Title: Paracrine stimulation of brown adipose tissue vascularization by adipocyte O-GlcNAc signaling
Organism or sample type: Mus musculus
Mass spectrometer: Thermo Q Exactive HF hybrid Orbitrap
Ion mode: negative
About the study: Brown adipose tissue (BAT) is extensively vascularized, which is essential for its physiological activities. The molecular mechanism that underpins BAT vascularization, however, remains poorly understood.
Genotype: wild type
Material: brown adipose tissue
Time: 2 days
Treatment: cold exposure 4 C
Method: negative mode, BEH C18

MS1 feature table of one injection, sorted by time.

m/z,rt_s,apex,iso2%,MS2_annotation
198.072,40,4.6e5,-,
174.088,40,3.9e5,-,
187.042,40,3.9e7,4,
186.046,40,9.8e6,-,
206.103,40,6.5e6,-,C8H16NO5-
118.051,40,3.7e6,-,
173.009,40,3.7e6,-,
181.966,40,2.4e6,-,
183.963,40,8.6e5,-,
292.058,40,4.3e5,-,
298.069,40,4.2e5,-,
244.064,40,3.7e5,-,
92.928,40,3.6e5,-,
189.058,41,3.1e7,-,
89.024,41,2.2e7,-,
128.035,41,3.4e6,-,
323.028,41,2.4e6,-,
139.985,41,1.5e6,-,
236.021,41,1.4e6,-,
269.087,41,1.4e6,-,
213.049,41,1.1e6,-,
230.064,41,8.9e5,-,
277.059,41,6.0e5,-,
265.047,41,4.5e5,-,
157.037,41,3.6e5,-,
112.986,41,2.9e7,-,
347.040,41,2.8e7,1,Inosine-5'-monophosphate; C10H13N4O8P [M-H]-
191.073,41,9.7e6,-,
167.021,41,7.2e6,-,Uric acid; C5H4N4O3 [M-H]-
88.040,41,6.7e6,-,
154.062,41,4.6e6,-,
191.995,41,4.4e6,5,
198.050,41,4.2e6,2,
130.062,41,3.2e6,-,
190.077,41,2.2e6,-,
215.054,41,1.9e6,-,
203.073,41,1.4e6,-,
157.012,41,1.4e6,-,
362.051,41,1.1e6,-,
324.130,41,6.8e5,-,
306.076,41,6.4e5,-,
214.023,41,5.7e5,-,
250.036,41,5.4e5,-,
244.080,41,4.3e5,-,
188.021,41,4.3e5,-,
142.999,41,4.3e5,-,
156.028,41,4.0e5,-,
266.037,41,3.6e5,-,
199.038,42,1.5e7,12,C5H12O6P-
369.022,42,5.4e6,-,
171.028,42,4.2e6,-,
384.996,42,2.6e6,6,
267.025,42,1.8e6,-,
346.056,42,1.6e6,-,
437.009,42,1.3e6,-,
452.983,42,1.2e6,-,
125.018,42,1.2e6,-,
114.056,42,1.1e6,-,
130.051,42,9.1e5,-,
119.035,42,7.0e5,-,
495.100,42,6.5e5,-,
145.051,42,6.2e5,-,
182.044,42,5.7e5,-,
259.060,42,5.5e5,-,
166.018,42,5.1e5,-,
172.023,42,4.8e5,-,
101.024,42,4.5e5,-,
187.001,42,4.0e5,-,
282.999,42,3.6e5,-,
103.040,42,7.9e6,-,C4H7O3-
128.960,42,7.9e6,-,
116.072,42,5.7e6,-,
248.960,42,5.0e6,-,
267.073,42,4.1e6,-,
243.062,42,2.9e6,-,
184.059,42,2.5e6,-,
111.020,42,1.8e6,-,
102.957,42,1.2e6,-,
164.957,42,8.3e5,-,
222.049,42,5.7e5,-,
104.954,42,4.6e5,-,
520.970,42,4.1e5,-,
289.067,42,3.8e5,-,
112.986,43,5.8e7,-,
135.031,43,7.4e6,1,
151.026,43,5.7e6,-,
196.947,43,2.0e6,-,
180.067,43,1.7e6,-,
145.098,43,1.4e6,-,
203.019,43,7.7e5,-,
207.969,43,7.3e5,-,
248.054,43,5.1e5,-,
335.061,43,5.0e5,-,
259.982,43,4.6e5,-,
343.944,43,4.4e5,-,
327.970,43,3.7e5,-,
213.086,43,1.0e6,-,
384.935,44,6.0e5,-,
112.986,44,6.2e7,1,
128.960,44,1.3e7,7,
